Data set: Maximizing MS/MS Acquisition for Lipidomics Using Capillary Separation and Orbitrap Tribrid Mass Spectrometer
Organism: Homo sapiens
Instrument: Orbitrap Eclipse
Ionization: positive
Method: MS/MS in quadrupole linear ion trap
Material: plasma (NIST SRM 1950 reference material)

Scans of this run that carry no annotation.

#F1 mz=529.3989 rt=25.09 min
184.1460 100
104.0601 75
185.1001 29
512.4110 28
105.0311 20
369.3271 12
86.1070 10
474.3110 9
513.2531 5
418.1620 5
495.4030 5
59.9830 4

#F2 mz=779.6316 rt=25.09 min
184.0410 100
185.1130 12
638.5101 9
596.4741 8
142.1070 8
86.0341 7
146.9420 4

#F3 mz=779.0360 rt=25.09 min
184.0280 100
513.9850 50
471.9800 33
581.8550 22
386.8610 22
609.1180 20
429.7340 19
387.7080 18
517.7651 17
556.0001 16
358.8180 16
443.1091 15
544.9031 15
482.7860 14
222.9800 14
86.1190 13
718.9290 13
638.9750 12
372.3410 12
483.1830 11
427.7280 11
403.1920 11
384.8480 10
550.4110 10
501.4740 9
481.0320 9
516.7571 9
616.1440 9

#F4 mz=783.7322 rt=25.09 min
185.0330 100
183.9401 93
185.8800 52
104.8550 5

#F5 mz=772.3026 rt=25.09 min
184.0181 100
647.5530 28
185.0420 16
146.9270 9

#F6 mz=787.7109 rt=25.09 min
184.1950 100
185.0470 43
186.0050 30

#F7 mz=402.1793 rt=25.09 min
98.9970 100
296.0570 54
226.0290 51
224.9630 51
99.9840 41
240.1410 38
347.1601 37
171.0300 37
222.1070 31
221.1951 23
239.0811 21
314.1170 19
299.9210 18
148.9680 14
185.1060 13
167.0400 12
295.0551 11
227.9511 10
128.8710 10
149.9420 7
168.1270 7
298.7961 6
156.9231 6
227.0650 6
291.0821 6
91.0310 6
56.8901 5
74.0530 5

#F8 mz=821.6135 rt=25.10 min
184.0251 100
185.0630 32
186.0611 19

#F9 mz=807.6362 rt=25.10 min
184.0871 100
624.5630 41
146.9561 19
748.5930 17
602.6160 13
86.1230 12
185.0130 11
623.5460 6

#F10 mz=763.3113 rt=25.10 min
286.2050 100
746.3580 25
184.0320 11

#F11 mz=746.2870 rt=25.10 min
287.2761 100
286.3430 57
623.5260 21
184.0621 17
147.0220 14
601.5891 7

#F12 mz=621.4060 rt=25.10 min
509.3810 100
565.3961 36
453.2671 36
397.0740 7
565.7900 4

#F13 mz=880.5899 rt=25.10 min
502.3570 100
184.1461 90
504.3380 80
104.1141 53
307.9180 46
699.6470 46
86.1030 43
605.5710 35
281.9420 34
308.2250 32
283.9850 26
699.3320 21
146.8420 21
531.1820 20
520.3190 18
102.0890 16
445.0670 14
306.1820 13
522.5010 13
500.3430 12
823.3600 11
571.2631 11
305.8440 11
324.1050 9
245.2690 9
294.9380 9
599.5420 9
321.9111 9

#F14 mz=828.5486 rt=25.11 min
184.0480 100
645.4941 71
769.5701 15
146.8960 11
623.6431 7
184.9751 6
645.9611 5

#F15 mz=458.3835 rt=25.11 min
127.0590 100
308.3770 69
203.1320 51
181.0700 32
199.1181 29
402.1941 23
184.9740 19
139.1370 12
133.0401 10
209.2090 9
153.0790 8
283.1970 7
194.1080 6
285.1960 6
200.1840 6
356.7020 6
201.2020 6
108.9310 5
165.0181 5
291.2251 5
89.0460 5
217.0950 5
408.1330 5
409.9810 5
156.9320 5
94.9920 4
97.0290 4
102.0971 4

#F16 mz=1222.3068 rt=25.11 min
502.4130 100
86.0990 86
503.3830 65
588.8790 64
504.6820 57
546.7021 50
523.1660 50
837.1620 48
747.4710 45
505.3600 41
477.9660 34
798.8461 28
602.5400 28
601.4740 26
623.4000 25
966.2500 23
1061.2791 23
606.7450 21
999.4610 19
599.5601 19
773.1201 19
568.0340 18
478.3651 18
785.3101 18
658.8960 18
504.3640 18
521.3000 17
462.6810 16

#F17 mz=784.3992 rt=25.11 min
184.9600 100
183.9880 81
185.9480 38

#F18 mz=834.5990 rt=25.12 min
184.0551 100
650.5580 18
185.0831 14
86.0291 9
146.9191 7
774.5430 6

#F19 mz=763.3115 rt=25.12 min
287.3020 100
286.3210 59
747.3220 35
184.1331 14
623.5211 12

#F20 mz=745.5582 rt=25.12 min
184.1051 100
621.4990 43
185.0300 13
576.5551 12
147.0120 12

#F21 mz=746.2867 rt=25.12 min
287.2791 100
288.2661 93
286.3250 27
624.5551 21
184.0630 21
146.9971 15
185.0440 6
602.5970 6

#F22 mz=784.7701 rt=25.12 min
183.7890 100
87.0440 18
183.0460 13
522.4080 9
504.4120 5
502.4020 4
601.5700 4

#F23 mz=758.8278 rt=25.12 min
183.9330 100
496.4230 20
105.0700 11
575.5880 9
502.3881 9
478.4030 9
126.1290 5
86.0470 5
99.0700 5

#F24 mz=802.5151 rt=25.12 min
183.9951 100
661.4280 67
605.4410 46
549.3480 23
619.5260 9
86.0650 8
493.2851 7

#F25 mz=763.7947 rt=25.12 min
184.1001 100
185.0280 27
186.0930 23
287.3330 18
286.2450 11
187.0580 10
102.0700 8
86.0900 6
747.3821 5

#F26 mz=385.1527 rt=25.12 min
226.9740 100
225.0840 64
241.1240 34
331.1211 33
300.9831 32
223.0580 30
239.0601 27
221.1011 25
166.9900 23
226.0241 22
228.9761 19
72.9060 17
90.9730 16
369.1620 16
99.0771 15
217.9201 14
275.0701 13
297.9370 13
148.9131 12
151.0150 12
297.1201 10
172.0720 10
299.0000 8
222.0040 8
240.1380 7
300.1400 7
358.6511 7
231.2771 7

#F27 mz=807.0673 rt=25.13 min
184.0621 100
624.5411 43
146.9810 22
748.5540 18
86.0701 14
602.5730 13
184.9990 12
623.6021 7

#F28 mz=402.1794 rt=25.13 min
226.9541 100
225.0760 74
241.1240 69
296.9940 57
222.9930 51
239.0570 41
300.9600 33
221.2200 26
226.0421 24
99.0191 24
239.9430 21
297.3440 20
295.0291 19
100.0961 19
315.0251 18
167.0381 18
299.1580 15
91.0800 15
220.8510 15
228.9790 14
222.0270 13
148.8400 13
72.9810 11
168.8300 10
369.2680 9
282.9730 9
203.0220 8
170.9661 8

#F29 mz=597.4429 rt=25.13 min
541.4631 100
485.3120 57
429.2670 5

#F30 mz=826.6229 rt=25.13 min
184.0520 100
184.9960 14
502.3670 11
86.0640 7
478.3101 4

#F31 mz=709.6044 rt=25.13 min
184.0280 100
186.0450 71
185.0980 52
187.1110 19
262.2370 16
263.2701 8
86.1101 5
188.0451 4

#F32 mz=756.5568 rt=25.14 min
184.0701 100
185.0011 18
314.3240 16
186.0741 11
571.5970 9
86.1090 4

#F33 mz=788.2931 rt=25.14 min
184.0701 100
185.0280 46
186.0531 44
95.1090 43
328.3250 32
522.0950 25
81.0900 25
109.1370 23
267.2510 21
71.0510 20
85.0510 19
83.0651 15
123.0630 13
187.0650 11
69.0130 8
284.3160 7
137.0681 7
266.2740 6
249.2070 5

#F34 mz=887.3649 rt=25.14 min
142.0850 100
502.3430 45
627.5881 40
184.0160 27
504.4990 22
341.2970 22
86.0620 16
503.3411 15
88.0330 15
286.0310 15
286.9900 14
243.0130 9
81.0890 9
841.7031 8
341.6721 8
241.9780 8
259.8640 7
505.3411 7
185.1430 6
263.1861 6
443.4010 5
601.7220 5
171.2110 5
528.5590 5
100.0700 5
319.7460 5
203.1621 5
419.0700 5

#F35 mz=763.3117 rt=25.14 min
287.2891 100
748.3101 46
286.3351 26
184.0280 25
624.5140 19

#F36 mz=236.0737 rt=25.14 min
218.9810 100
56.9011 57
140.9070 49
180.0040 45
94.9790 32
58.0481 17
179.0970 15
103.9910 12
76.9871 10
158.9641 8
102.0460 6
123.1631 6
114.9100 5
95.9090 4
58.9620 4
44.9270 4
180.7971 4

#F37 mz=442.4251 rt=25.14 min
113.0340 100
66.9910 87
85.0810 52
95.0620 34
99.0030 27
131.0961 26
102.1420 17
100.0410 16
56.9980 15
58.9220 12
71.0320 12
159.0300 12
335.1040 11
372.8930 9
123.1070 8
353.1261 7
127.1090 7
389.4451 6
266.1230 6
97.1091 6
202.1030 5
358.6971 5
202.9690 5
406.2791 5
358.0901 4

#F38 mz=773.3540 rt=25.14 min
184.0641 100
314.3151 18
185.0331 17
649.6100 6
756.2820 4
86.0911 4

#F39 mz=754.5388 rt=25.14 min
184.0040 100

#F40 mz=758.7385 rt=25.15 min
183.8810 100
183.1230 9
496.3950 7

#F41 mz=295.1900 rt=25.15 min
225.0280 100
91.0291 35
226.9521 15
73.0171 10
57.0101 10

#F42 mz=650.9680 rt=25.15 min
509.9410 100
552.0170 65
467.8230 44
524.8240 41
425.6520 38
584.0341 30
551.7000 25
552.3410 23
384.1050 22
483.1340 21
355.8671 15
426.0530 13
584.6151 12
525.2601 12
440.8631 11
559.3560 9
576.9460 8
482.7210 8
468.4060 8
291.2531 7
591.8961 7
440.3730 7
598.2311 7
184.2030 6
593.2570 6
398.7800 6
411.7480 6
592.7720 6

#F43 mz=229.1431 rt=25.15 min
99.9650 100
69.0350 31
55.0180 18
114.1110 18
108.0331 14
88.0680 13
151.0130 13
94.9970 12
83.0810 10
56.9151 10
123.1030 9
109.0371 7
159.0841 7
73.0800 6
183.2060 6
97.1080 6
66.9250 5
81.0250 5
55.9740 5
128.9481 4
70.0410 4
105.0750 4

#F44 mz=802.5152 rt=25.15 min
184.0640 100
620.5710 15
662.5270 15
185.0220 11
606.4611 11
550.4160 8
744.5100 8

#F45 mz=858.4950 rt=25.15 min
183.9760 100
675.5961 21
267.9331 15
86.1060 13
283.9760 11
799.6100 8
104.1081 6
512.3030 6
465.2831 6
575.5930 5
464.3281 4
321.9711 4

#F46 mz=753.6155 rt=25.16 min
183.9220 100
125.8390 6
483.3970 5
104.8840 4

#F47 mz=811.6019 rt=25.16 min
184.1190 100
185.0480 26
186.0500 12

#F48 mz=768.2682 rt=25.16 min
184.0531 100
627.5880 11
86.0871 6
585.4850 4

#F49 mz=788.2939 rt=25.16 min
95.0871 100
184.0750 79
81.0321 78
329.3200 68
109.0660 55
522.0260 54
85.1090 49
83.0661 47
70.9960 47
328.3271 36
186.0260 34
267.3290 33
268.2491 32
123.0861 32
185.0570 30
96.1330 28
69.0991 28
111.1021 25
86.0750 23
81.9790 23
522.9050 22
98.1080 20
110.0751 18
124.1580 16
523.3480 15
71.9940 14
187.0031 14
137.1311 13

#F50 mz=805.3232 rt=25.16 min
184.0981 100
623.5550 52
146.9921 20
747.5410 19
601.6290 15
86.1210 13

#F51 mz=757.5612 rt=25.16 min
184.0970 100
185.0470 34
186.0271 27
315.3271 9
187.0031 7
86.0771 4
314.3011 4
